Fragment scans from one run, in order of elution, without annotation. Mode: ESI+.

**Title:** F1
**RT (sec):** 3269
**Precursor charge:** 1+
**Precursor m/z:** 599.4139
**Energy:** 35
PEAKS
581.3906: 37
563.3654: 7
507.4005: 100
441.4139: 8
391.2834: 8
377.3503: 7
299.2766: 7
233.2747: 6
221.2061: 30
209.2053: 8
//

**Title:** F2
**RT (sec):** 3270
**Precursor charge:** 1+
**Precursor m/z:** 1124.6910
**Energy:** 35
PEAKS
1106.6982: 26
1105.6338: 14
1067.6943: 6
1066.6433: 100
1065.6235: 58
995.6205: 7
994.6396: 4
//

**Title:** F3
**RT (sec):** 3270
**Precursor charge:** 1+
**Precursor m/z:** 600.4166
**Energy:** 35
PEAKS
582.4966: 22
581.3836: 64
563.3696: 11
508.3199: 35
507.3370: 100
441.3159: 11
391.3547: 12
221.0776: 26
209.1964: 8
207.2497: 8
//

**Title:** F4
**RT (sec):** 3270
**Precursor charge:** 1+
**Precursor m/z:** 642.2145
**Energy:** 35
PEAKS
583.4362: 9
444.8464: 40
429.0786: 26
370.9523: 100
355.0952: 73
341.0997: 10
281.1195: 11
267.0201: 25
223.0442: 22
207.0880: 13
//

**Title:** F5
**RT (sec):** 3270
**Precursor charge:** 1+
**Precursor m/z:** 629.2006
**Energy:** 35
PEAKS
611.2562: 100
610.2480: 55
597.1785: 31
593.2210: 22
592.3867: 34
586.8881: 26
582.4449: 26
416.2426: 20
415.0953: 36
370.3199: 30
//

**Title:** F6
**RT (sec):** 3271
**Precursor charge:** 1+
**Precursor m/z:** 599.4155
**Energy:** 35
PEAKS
581.4581: 35
563.4095: 7
507.4011: 100
441.2894: 8
391.3568: 5
377.4149: 5
281.2471: 8
221.1315: 24
207.2183: 6
203.1644: 5
//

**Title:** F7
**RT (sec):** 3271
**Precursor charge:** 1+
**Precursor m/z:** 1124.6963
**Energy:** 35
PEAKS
1106.6809: 26
1105.6505: 13
1096.7422: 4
1067.6868: 5
1066.6075: 100
1065.6237: 59
1038.6686: 4
995.5309: 6
994.5184: 5
//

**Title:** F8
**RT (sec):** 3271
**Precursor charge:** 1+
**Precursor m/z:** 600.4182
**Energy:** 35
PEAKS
582.3611: 22
581.3707: 50
563.4163: 8
508.4138: 30
507.3505: 100
391.3666: 9
377.1813: 8
364.3327: 7
221.1531: 24
207.2451: 7
//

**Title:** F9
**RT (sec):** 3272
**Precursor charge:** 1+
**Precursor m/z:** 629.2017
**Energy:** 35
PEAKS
620.5506: 32
611.3370: 85
610.3965: 100
599.4676: 28
597.2396: 58
593.1855: 30
592.3647: 63
591.4929: 43
415.3073: 52
223.1741: 29
//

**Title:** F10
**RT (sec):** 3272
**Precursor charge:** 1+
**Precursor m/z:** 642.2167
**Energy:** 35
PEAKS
444.9196: 37
429.0408: 21
370.9232: 100
355.1403: 79
341.0911: 7
296.9611: 7
281.0302: 10
267.0777: 29
223.1526: 22
207.0907: 16
//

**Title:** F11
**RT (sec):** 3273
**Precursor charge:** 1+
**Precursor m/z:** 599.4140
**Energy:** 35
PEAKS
581.3292: 32
563.4678: 9
507.3578: 100
489.3728: 6
441.3782: 7
391.3648: 7
364.2513: 6
299.2724: 8
221.1248: 26
209.1095: 6
//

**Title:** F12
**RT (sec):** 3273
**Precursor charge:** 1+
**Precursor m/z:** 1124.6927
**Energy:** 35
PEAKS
1106.6321: 25
1105.6523: 7
1096.6854: 5
1067.6318: 8
1066.6136: 100
1065.6582: 38
1038.6035: 4
995.5660: 8
//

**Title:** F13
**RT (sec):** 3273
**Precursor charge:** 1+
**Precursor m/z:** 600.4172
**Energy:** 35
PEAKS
582.4932: 20
581.3992: 58
563.4186: 11
508.3568: 44
507.3741: 100
441.2430: 9
377.2825: 12
281.2393: 8
233.1361: 9
221.1926: 26
//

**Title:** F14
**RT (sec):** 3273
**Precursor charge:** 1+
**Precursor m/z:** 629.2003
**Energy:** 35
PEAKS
611.6417: 100
610.5649: 90
597.5637: 31
596.7474: 26
593.4282: 56
592.5053: 41
582.2758: 24
571.1241: 34
537.0139: 17
415.3721: 26
//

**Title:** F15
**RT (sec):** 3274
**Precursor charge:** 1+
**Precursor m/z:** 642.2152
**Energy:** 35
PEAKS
623.3285: 8
444.9788: 41
429.0759: 27
370.9124: 100
355.0845: 81
341.0556: 10
281.1149: 14
266.9877: 28
223.0329: 24
206.9808: 15
//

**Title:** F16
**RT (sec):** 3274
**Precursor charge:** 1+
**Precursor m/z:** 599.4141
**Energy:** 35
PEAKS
581.4255: 34
563.4326: 6
507.2856: 100
441.3074: 8
391.3140: 7
377.3482: 5
364.2695: 5
287.2061: 5
259.1777: 5
221.1684: 21
//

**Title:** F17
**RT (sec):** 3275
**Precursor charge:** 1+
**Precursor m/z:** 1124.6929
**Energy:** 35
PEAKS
1106.6748: 26
1105.6448: 9
1067.5853: 5
1066.6313: 100
1065.6605: 43
995.6162: 8
//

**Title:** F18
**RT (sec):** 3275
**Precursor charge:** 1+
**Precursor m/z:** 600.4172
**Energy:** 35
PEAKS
582.4114: 23
581.3685: 54
563.3297: 9
508.3939: 36
507.3234: 100
441.2207: 10
391.3382: 8
364.3275: 8
281.1911: 7
221.1301: 26
//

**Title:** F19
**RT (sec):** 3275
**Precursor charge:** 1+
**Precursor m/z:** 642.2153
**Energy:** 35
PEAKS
623.2509: 8
444.8751: 43
429.0997: 24
370.9878: 100
355.1671: 80
341.0989: 8
281.0468: 9
267.1124: 28
223.0610: 21
207.0580: 14
//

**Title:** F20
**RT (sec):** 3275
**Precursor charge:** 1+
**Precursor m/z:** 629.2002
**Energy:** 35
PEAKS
611.2144: 100
610.4539: 47
601.4761: 23
597.3829: 31
593.6098: 20
582.7004: 21
555.6633: 23
419.5145: 26
415.2827: 40
220.9653: 25
//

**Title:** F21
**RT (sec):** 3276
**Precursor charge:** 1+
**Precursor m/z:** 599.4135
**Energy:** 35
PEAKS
581.4213: 32
507.3354: 100
441.3459: 6
415.3677: 6
391.3727: 5
377.2169: 6
299.2864: 5
281.3028: 5
233.2003: 5
221.2132: 21
//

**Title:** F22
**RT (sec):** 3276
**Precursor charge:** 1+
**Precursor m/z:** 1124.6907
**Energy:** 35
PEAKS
1106.6971: 26
1105.9198: 10
1067.6501: 6
1066.6616: 100
1065.7509: 32
1038.6138: 5
995.6273: 7
//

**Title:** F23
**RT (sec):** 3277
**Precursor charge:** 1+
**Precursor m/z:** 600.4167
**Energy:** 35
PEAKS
582.4305: 19
581.3729: 52
563.3306: 9
508.3423: 33
507.3580: 100
441.2595: 7
391.2369: 8
365.3195: 7
364.2825: 6
221.1620: 20
//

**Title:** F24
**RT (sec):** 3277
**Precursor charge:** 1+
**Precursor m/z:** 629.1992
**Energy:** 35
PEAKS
611.5422: 100
610.4057: 55
597.0206: 33
593.4510: 19
592.5258: 14
583.4833: 13
565.3997: 16
416.3465: 16
415.3495: 15
401.3523: 16
//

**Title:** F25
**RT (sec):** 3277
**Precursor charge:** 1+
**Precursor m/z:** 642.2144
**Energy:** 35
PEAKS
444.8828: 37
429.0584: 20
370.9622: 100
355.1332: 77
341.0635: 10
296.9447: 8
281.1023: 13
267.1170: 32
223.0734: 24
207.1108: 13
//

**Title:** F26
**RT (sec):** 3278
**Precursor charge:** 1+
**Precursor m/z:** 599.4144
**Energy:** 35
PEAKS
581.4239: 33
563.2883: 7
507.3359: 100
489.4351: 5
441.2386: 6
299.2225: 5
281.2037: 5
221.2289: 18
209.2548: 5
207.0509: 5
//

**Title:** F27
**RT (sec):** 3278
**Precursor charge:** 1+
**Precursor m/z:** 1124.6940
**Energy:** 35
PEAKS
1106.6570: 27
1105.6497: 6
1067.6609: 7
1066.6720: 100
1065.7935: 34
1038.6598: 4
995.6069: 6
//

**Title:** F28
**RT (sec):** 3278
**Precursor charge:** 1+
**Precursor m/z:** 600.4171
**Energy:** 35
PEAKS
582.4792: 21
581.3863: 47
563.3931: 8
508.3066: 30
507.3003: 100
441.3411: 6
391.4108: 7
377.2869: 8
281.2972: 7
221.1630: 22
//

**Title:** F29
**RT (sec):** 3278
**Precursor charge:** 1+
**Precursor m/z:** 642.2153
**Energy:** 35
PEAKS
592.5750: 9
445.0107: 39
429.0362: 20
370.9586: 100
355.0698: 77
341.0667: 9
281.1634: 11
267.0186: 27
223.0534: 21
207.1635: 11
//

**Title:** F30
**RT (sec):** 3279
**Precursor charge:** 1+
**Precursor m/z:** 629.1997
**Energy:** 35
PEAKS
611.2399: 100
610.5032: 66
597.0934: 31
593.3555: 43
592.5838: 35
583.1890: 41
501.0117: 16
427.4123: 14
415.3126: 29
372.2005: 31
//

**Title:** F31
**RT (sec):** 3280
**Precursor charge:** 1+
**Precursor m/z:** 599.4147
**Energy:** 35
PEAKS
581.3495: 33
563.4739: 6
507.3443: 100
489.4266: 6
441.3359: 6
391.2169: 7
299.2122: 7
281.2704: 6
233.2315: 6
221.2658: 21
//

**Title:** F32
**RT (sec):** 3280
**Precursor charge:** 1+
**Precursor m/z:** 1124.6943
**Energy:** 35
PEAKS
1106.7051: 30
1105.7441: 7
1096.6631: 5
1067.6169: 6
1066.6980: 100
1065.8510: 42
1038.7164: 5
995.6323: 7
//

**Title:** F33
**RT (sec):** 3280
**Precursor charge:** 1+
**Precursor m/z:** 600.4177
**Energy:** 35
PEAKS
582.4264: 20
581.3679: 53
563.3594: 9
508.2899: 33
507.3176: 100
441.3045: 8
391.3644: 6
377.1997: 7
299.2104: 7
221.0811: 19
//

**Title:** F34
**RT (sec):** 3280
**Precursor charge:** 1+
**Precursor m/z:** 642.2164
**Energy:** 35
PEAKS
623.2690: 11
444.9127: 40
429.0621: 29
370.9615: 100
355.0618: 81
341.0494: 10
281.1519: 11
267.0713: 28
223.1315: 25
207.1203: 14
//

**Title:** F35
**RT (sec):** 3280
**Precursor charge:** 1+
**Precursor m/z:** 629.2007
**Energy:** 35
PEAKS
612.4053: 29
611.4378: 83
610.6938: 100
597.4315: 27
593.6226: 25
592.6187: 36
415.3184: 24
372.0602: 26
371.0197: 25
333.2575: 21
//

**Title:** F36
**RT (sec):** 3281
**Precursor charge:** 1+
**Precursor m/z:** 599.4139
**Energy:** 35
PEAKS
581.3102: 34
563.3752: 5
507.3636: 100
441.3321: 7
415.3550: 5
377.3265: 6
299.2274: 6
281.2005: 7
221.2046: 18
209.0738: 6
//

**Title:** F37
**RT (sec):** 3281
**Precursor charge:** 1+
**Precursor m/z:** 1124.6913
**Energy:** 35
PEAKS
1106.6516: 25
1105.6643: 12
1067.7048: 7
1066.6361: 100
1065.6543: 54
1038.6769: 4
995.6310: 7
994.6542: 5
//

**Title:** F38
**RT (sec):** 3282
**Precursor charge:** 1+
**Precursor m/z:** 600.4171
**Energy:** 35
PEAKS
582.4007: 21
581.3830: 55
563.4423: 10
508.3305: 30
507.3085: 100
441.4030: 8
391.3591: 7
377.2641: 9
299.1359: 8
221.1380: 21
//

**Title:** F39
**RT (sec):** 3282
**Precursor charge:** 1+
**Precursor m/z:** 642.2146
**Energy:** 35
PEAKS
444.9050: 43
429.0187: 30
370.9086: 100
355.1642: 84
341.0656: 14
296.9965: 9
281.0692: 10
267.0225: 30
223.1375: 22
207.0785: 12
//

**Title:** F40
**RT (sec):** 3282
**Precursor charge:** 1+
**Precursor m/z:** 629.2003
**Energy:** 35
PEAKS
612.3068: 12
611.4012: 100
610.4816: 35
597.3695: 8
596.5208: 13
593.7822: 8
592.7208: 10
591.6825: 11
582.6425: 8
415.1118: 15
//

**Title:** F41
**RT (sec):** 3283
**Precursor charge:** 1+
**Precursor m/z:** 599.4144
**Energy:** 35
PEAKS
581.4417: 33
563.4029: 5
507.3370: 100
441.3143: 7
391.2722: 8
377.2627: 9
365.2866: 5
221.2102: 20
209.1983: 6
207.1889: 5
//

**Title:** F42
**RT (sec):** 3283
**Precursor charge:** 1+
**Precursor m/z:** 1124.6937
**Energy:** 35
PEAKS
1106.6262: 25
1105.6262: 14
1067.7285: 6
1066.6434: 100
1065.6295: 63
995.6080: 6
994.5632: 5
//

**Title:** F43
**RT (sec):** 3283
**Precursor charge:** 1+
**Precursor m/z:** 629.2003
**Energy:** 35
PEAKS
612.3400: 10
611.3854: 100
610.5285: 51
599.4019: 11
592.5055: 22
591.4141: 9
583.4968: 9
416.3458: 14
415.1843: 21
371.9496: 10
//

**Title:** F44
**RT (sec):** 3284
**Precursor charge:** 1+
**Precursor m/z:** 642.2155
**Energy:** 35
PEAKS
623.2540: 8
444.8498: 43
429.1606: 23
370.9717: 100
355.0453: 79
341.0906: 10
281.1665: 10
267.1359: 32
223.0337: 22
207.0855: 11
//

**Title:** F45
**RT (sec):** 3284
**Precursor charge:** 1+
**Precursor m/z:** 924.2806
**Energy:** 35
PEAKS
906.8282: 12
888.3438: 50
444.8910: 20
429.0336: 100
370.9232: 21
355.0849: 46
341.0540: 50
325.0734: 21
281.0676: 15
267.1255: 15
//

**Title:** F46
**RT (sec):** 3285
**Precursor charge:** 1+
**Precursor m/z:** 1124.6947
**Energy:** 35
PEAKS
1106.6962: 25
1105.6672: 12
1067.6042: 6
1066.6404: 100
1065.6570: 60
1038.6686: 5
995.6829: 6
994.7876: 5
//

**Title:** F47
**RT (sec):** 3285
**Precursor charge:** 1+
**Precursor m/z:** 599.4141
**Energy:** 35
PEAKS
581.3603: 39
563.5062: 8
507.3035: 100
489.3459: 6
441.3301: 11
391.2339: 9
281.1633: 6
221.1980: 24
209.1774: 6
207.2298: 6
//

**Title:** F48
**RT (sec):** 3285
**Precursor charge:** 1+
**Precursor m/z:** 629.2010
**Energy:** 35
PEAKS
611.3394: 100
610.5646: 42
597.0755: 13
592.8443: 13
583.6838: 6
569.0772: 9
415.3361: 17
414.6630: 8
372.1655: 10
207.0940: 11
//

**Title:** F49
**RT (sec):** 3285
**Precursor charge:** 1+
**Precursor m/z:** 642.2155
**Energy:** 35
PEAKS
592.5688: 9
445.0105: 35
429.1077: 23
370.9554: 100
355.0654: 75
341.1230: 8
281.0532: 12
267.0334: 26
223.1324: 19
207.0749: 12
//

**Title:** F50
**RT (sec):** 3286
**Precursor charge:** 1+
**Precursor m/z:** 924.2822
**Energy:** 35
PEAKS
888.4683: 41
887.6284: 12
444.8024: 24
429.0208: 100
370.9370: 34
355.0787: 53
341.0514: 37
325.0719: 23
281.1036: 16
266.9716: 10
//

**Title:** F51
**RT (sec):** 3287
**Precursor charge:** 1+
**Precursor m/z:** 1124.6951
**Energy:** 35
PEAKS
1106.6571: 27
1105.6594: 12
1067.7249: 5
1066.6106: 100
1065.6255: 53
995.6012: 7
994.6460: 5
//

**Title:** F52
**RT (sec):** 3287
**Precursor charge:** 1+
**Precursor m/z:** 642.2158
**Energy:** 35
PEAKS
623.2662: 7
444.8703: 32
429.1115: 22
370.9169: 100
355.0710: 71
341.0581: 8
281.1413: 11
267.1524: 27
223.0619: 20
207.0255: 13
//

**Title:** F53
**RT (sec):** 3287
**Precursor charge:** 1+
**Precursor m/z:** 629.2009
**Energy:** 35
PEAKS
612.3105: 24
611.2441: 100
610.4872: 29
593.6660: 16
591.2546: 8
583.3068: 17
582.1511: 8
415.4277: 13
371.9986: 8
356.2565: 8
//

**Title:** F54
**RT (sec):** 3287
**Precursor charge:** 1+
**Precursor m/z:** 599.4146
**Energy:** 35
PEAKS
581.3665: 53
563.3339: 9
507.3893: 100
431.3287: 10
391.3497: 11
387.3292: 8
365.3319: 8
299.3050: 10
221.1908: 36
209.2052: 8
//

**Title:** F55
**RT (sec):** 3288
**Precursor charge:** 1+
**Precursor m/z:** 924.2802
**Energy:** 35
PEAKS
888.5208: 34
887.8482: 17
502.9148: 18
444.9684: 24
428.9742: 100
371.0739: 17
355.0751: 64
341.1367: 33
325.0792: 22
281.0302: 19
//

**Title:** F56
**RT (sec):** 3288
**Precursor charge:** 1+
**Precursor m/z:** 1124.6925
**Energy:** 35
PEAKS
1106.6851: 27
1105.6147: 5
1067.6274: 6
1066.6759: 100
1065.6528: 29
995.6147: 6
//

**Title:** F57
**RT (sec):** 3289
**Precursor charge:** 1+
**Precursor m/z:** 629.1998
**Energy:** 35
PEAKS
612.2820: 14
611.2887: 100
610.5809: 28
597.1342: 9
593.4660: 11
592.3946: 9
591.3286: 10
416.3671: 6
415.2714: 14
372.1429: 8
//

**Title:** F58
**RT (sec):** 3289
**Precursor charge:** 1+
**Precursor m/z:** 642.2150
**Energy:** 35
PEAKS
623.1811: 8
444.9849: 35
429.0158: 23
370.9329: 100
355.0530: 72
341.0549: 11
281.0779: 11
267.0601: 27
223.0246: 21
207.0721: 12
//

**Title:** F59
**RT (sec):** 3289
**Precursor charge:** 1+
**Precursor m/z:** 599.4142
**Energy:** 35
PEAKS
581.4133: 65
563.3816: 19
543.3454: 11
507.4124: 100
391.4132: 15
387.2609: 14
377.2870: 13
299.2543: 14
223.1176: 11
221.1402: 53
//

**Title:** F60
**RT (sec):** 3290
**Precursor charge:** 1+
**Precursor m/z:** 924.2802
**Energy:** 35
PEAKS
905.6966: 12
888.3888: 49
502.9127: 11
444.8817: 15
429.0117: 100
371.0310: 16
355.1322: 52
341.0211: 31
325.0056: 19
281.0965: 17
//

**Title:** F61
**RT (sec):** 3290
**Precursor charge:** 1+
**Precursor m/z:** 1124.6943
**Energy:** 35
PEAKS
1106.6487: 24
1105.6703: 9
1067.6182: 6
1066.6398: 100
1065.6660: 40
995.5879: 7
//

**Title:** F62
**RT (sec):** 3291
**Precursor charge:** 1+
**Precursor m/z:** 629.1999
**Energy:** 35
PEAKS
612.3407: 18
611.2239: 100
610.4103: 29
597.1061: 7
593.4679: 23
573.4608: 8
571.6617: 6
415.3510: 34
372.0867: 7
284.8937: 12
//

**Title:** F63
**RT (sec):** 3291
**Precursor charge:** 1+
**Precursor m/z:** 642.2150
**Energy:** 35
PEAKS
623.2411: 10
444.8832: 37
429.0584: 23
370.9186: 100
355.0877: 75
341.0833: 10
281.0999: 9
267.0498: 27
223.1338: 20
207.0258: 13
//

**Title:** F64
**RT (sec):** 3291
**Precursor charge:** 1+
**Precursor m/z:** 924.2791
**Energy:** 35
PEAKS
888.7939: 18
888.1218: 23
444.9155: 16
429.0161: 100
371.0504: 20
355.0503: 35
341.0133: 33
325.1395: 14
281.1349: 24
267.1178: 13
//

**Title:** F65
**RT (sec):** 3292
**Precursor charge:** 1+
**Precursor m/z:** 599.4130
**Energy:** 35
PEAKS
581.4130: 64
563.2873: 16
507.2789: 100
419.4047: 15
391.3270: 20
377.2443: 12
365.3403: 14
299.3192: 14
247.1672: 12
221.1779: 58
//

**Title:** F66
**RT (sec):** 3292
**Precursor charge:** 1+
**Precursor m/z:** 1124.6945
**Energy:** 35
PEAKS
1106.6855: 24
1105.7239: 11
1067.7360: 6
1066.6051: 100
1065.6307: 46
1038.6354: 4
995.7181: 6
994.6799: 4
//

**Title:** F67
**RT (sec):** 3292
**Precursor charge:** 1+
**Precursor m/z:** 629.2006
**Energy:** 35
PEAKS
612.3411: 20
611.3667: 100
610.5270: 58
593.3016: 21
591.4002: 13
583.5164: 10
417.3707: 11
415.3809: 12
371.9673: 20
223.1539: 9
//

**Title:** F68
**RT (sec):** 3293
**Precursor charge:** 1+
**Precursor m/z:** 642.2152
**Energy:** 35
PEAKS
623.3221: 11
444.9059: 38
429.0148: 23
370.9545: 100
355.0175: 76
341.1299: 10
281.1734: 9
267.0510: 29
222.9877: 20
207.1103: 13
//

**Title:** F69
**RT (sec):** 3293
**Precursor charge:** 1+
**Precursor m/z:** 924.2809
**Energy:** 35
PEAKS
888.5992: 48
502.8073: 9
445.0048: 23
429.0614: 100
371.1068: 17
355.1406: 54
341.1106: 33
325.0305: 19
281.1494: 10
267.1454: 11
//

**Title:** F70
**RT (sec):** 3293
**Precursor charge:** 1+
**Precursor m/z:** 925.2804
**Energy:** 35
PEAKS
889.6161: 27
888.6064: 68
430.0507: 29
428.9736: 100
372.0762: 14
371.0001: 20
355.0870: 62
341.0274: 43
325.0738: 15
267.0759: 18
//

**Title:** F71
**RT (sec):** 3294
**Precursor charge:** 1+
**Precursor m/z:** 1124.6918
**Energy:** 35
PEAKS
1106.6865: 24
1105.6880: 12
1067.7419: 6
1066.6531: 100
1065.6576: 54
1038.6812: 4
995.6761: 6
994.6675: 6
//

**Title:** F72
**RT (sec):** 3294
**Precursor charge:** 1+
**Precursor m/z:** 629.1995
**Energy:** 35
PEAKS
612.2765: 17
611.3503: 100
610.4951: 52
599.3640: 15
593.2827: 14
592.0872: 12
583.8511: 15
415.2463: 19
372.1105: 22
240.9668: 10
//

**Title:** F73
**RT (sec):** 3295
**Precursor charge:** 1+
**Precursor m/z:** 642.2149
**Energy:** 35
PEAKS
592.6076: 8
444.8577: 39
429.0797: 19
371.0245: 100
355.0663: 70
341.0944: 8
281.0690: 9
267.1191: 23
223.1503: 21
207.0752: 12
//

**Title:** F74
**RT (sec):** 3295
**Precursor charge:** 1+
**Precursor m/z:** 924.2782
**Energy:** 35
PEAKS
888.6168: 39
887.9105: 24
444.8093: 20
429.0450: 100
370.9583: 22
355.1297: 51
341.1145: 34
325.0933: 17
281.1482: 26
267.0717: 10
//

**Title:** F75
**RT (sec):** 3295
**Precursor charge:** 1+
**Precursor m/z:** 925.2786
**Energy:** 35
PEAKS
889.7689: 19
888.3388: 50
444.9240: 22
430.0153: 24
429.0252: 100
371.0231: 22
355.0353: 50
341.0385: 20
281.1364: 26
267.0758: 16
//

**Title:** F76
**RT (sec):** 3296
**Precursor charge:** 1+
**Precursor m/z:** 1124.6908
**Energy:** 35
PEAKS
1106.7104: 26
1105.8199: 11
1067.7826: 8
1066.6791: 100
1065.8704: 45
1038.6346: 5
995.6399: 6
//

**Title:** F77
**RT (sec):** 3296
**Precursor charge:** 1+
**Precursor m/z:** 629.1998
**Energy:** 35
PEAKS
611.3508: 100
610.3892: 60
593.3525: 25
592.4309: 23
591.2979: 11
485.1547: 12
445.0295: 11
415.1434: 14
371.9128: 30
371.1674: 31
//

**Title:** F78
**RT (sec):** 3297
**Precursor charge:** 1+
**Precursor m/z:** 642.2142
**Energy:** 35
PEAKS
623.3069: 8
444.9149: 42
428.9949: 20
370.9315: 100
355.0662: 75
341.0422: 9
281.1411: 11
267.0417: 30
223.0499: 23
207.1786: 13
//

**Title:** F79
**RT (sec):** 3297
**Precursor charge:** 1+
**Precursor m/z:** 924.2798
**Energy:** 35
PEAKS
888.8276: 30
888.1467: 41
444.9776: 23
429.9406: 24
428.9257: 100
370.9201: 20
355.0703: 64
341.1185: 32
325.0159: 23
281.1614: 18
//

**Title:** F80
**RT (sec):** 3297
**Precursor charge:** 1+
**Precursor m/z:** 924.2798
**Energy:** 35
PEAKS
905.6708: 7
888.2804: 64
444.9481: 11
428.9706: 100
370.9691: 18
355.1456: 58
341.0069: 27
325.0396: 15
281.1140: 18
267.1030: 10
//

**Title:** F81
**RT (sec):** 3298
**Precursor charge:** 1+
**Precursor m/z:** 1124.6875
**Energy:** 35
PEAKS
1106.6615: 25
1105.6699: 8
1067.6360: 7
1066.6357: 100
1065.6433: 44
995.6525: 9
994.7009: 5
//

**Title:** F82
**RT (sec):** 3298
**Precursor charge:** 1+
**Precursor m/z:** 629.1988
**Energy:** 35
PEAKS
629.1898: 22
611.4891: 100
610.4724: 80
593.3301: 28
591.5967: 23
586.6849: 26
582.2281: 28
474.3612: 22
415.2210: 47
398.6998: 23
//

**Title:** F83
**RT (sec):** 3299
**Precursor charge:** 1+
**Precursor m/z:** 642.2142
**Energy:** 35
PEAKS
623.3910: 8
444.9052: 39
429.0564: 23
370.9655: 100
355.0214: 77
341.0564: 10
281.1146: 9
267.0706: 30
223.0951: 20
207.0601: 14
//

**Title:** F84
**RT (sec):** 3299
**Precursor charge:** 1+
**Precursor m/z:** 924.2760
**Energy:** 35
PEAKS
905.6674: 8
888.7854: 15
888.0659: 31
444.7817: 16
429.0721: 100
371.0347: 24
355.0027: 48
341.0545: 47
325.0499: 28
281.0960: 20
//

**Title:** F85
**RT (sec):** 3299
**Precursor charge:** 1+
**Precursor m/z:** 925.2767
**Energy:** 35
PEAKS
889.0002: 28
888.0815: 22
444.8112: 21
430.0443: 20
429.0061: 100
370.9836: 21
356.0819: 17
355.0314: 35
341.0287: 38
281.1748: 20
//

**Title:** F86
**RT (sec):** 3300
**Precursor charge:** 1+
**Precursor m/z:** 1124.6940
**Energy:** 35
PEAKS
1106.6746: 24
1105.7444: 7
1096.7711: 4
1067.5938: 6
1066.6196: 100
1065.6528: 27
1038.6305: 4
995.5831: 7
//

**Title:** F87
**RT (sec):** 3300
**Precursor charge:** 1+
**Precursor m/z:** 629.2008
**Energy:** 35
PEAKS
611.3020: 76
610.3626: 100
596.6010: 26
593.4200: 33
592.3234: 31
583.3284: 41
415.2581: 23
372.1201: 26
370.8687: 30
356.0153: 36
//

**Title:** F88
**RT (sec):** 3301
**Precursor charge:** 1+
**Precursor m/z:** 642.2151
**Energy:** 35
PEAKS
623.2632: 7
444.8741: 38
429.1336: 24
370.9241: 100
355.0714: 71
341.1046: 9
281.0435: 11
267.1312: 24
223.0894: 20
207.1301: 14
//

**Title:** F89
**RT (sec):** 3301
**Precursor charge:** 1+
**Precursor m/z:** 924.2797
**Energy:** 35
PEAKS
888.6775: 41
887.6743: 14
502.9993: 10
444.9440: 19
428.9452: 100
370.9459: 15
355.1769: 50
341.1128: 27
325.1239: 13
281.2383: 11
//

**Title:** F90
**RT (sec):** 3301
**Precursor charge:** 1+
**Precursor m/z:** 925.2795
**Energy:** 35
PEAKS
889.6158: 11
888.4545: 44
444.7589: 17
430.1274: 13
429.0344: 100
371.0197: 21
355.0241: 53
341.0008: 35
281.0079: 15
267.0825: 13
//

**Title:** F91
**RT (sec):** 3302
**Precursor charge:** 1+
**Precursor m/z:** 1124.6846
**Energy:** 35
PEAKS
1106.6798: 18
1105.6593: 23
1066.6246: 79
1065.6848: 100
995.6609: 6
994.6133: 7
//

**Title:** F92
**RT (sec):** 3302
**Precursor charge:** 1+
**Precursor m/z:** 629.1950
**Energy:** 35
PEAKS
611.4001: 100
610.3509: 40
593.5618: 13
591.3268: 14
576.4863: 29
561.2219: 16
553.5477: 14
480.3181: 18
478.3117: 34
437.1002: 15
//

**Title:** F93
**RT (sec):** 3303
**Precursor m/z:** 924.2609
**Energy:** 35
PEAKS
909.5945: 100
906.2101: 38
901.4855: 69
897.3630: 94
891.4278: 38
826.0336: 36
821.7975: 57
762.7816: 36
690.6669: 47
564.1417: 54
//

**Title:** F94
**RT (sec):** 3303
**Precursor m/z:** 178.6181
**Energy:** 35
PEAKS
164.1992: 100
163.1441: 56
160.0326: 89
158.1271: 36
150.1254: 17
137.0691: 71
135.9642: 26
133.8938: 58
132.0999: 81
//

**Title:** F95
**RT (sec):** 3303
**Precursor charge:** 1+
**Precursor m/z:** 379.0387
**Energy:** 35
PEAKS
310.9552: 100
309.9858: 32
//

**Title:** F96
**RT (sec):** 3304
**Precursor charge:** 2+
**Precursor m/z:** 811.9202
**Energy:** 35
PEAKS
1222.6135: 11
1165.5762: 19
789.1897: 13
788.3836: 20
737.5005: 40
736.7807: 100
722.9500: 10
681.0182: 19
680.2399: 50
666.5322: 16
//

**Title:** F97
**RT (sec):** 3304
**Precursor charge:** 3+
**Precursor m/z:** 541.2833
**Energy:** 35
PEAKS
736.6340: 100
680.0433: 5
525.7984: 8
509.7621: 10
497.9317: 4
491.3679: 12
//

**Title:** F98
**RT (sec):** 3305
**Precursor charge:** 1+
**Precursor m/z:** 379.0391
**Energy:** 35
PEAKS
310.9713: 100
309.9724: 36
//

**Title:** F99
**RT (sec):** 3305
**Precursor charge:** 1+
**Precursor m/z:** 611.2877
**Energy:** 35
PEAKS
578.3217: 30
450.1887: 17
449.2126: 100
448.2208: 41
437.2153: 13
399.2491: 14
398.2558: 88
397.2610: 42
366.2111: 10
195.0991: 13
//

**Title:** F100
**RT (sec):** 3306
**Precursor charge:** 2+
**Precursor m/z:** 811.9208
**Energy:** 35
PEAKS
1165.5378: 17
793.7301: 11
789.0532: 11
788.3052: 11
737.2787: 100
736.5016: 26
723.0527: 13
681.0220: 20
680.2737: 39
666.1244: 9
//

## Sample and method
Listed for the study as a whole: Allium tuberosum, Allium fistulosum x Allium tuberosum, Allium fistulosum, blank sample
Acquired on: LTQ-FT (Thermo Fisher Scientific)
This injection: cultivar: Nissatonegi; tissue: leaf; organism: Allium fistulosum
Project: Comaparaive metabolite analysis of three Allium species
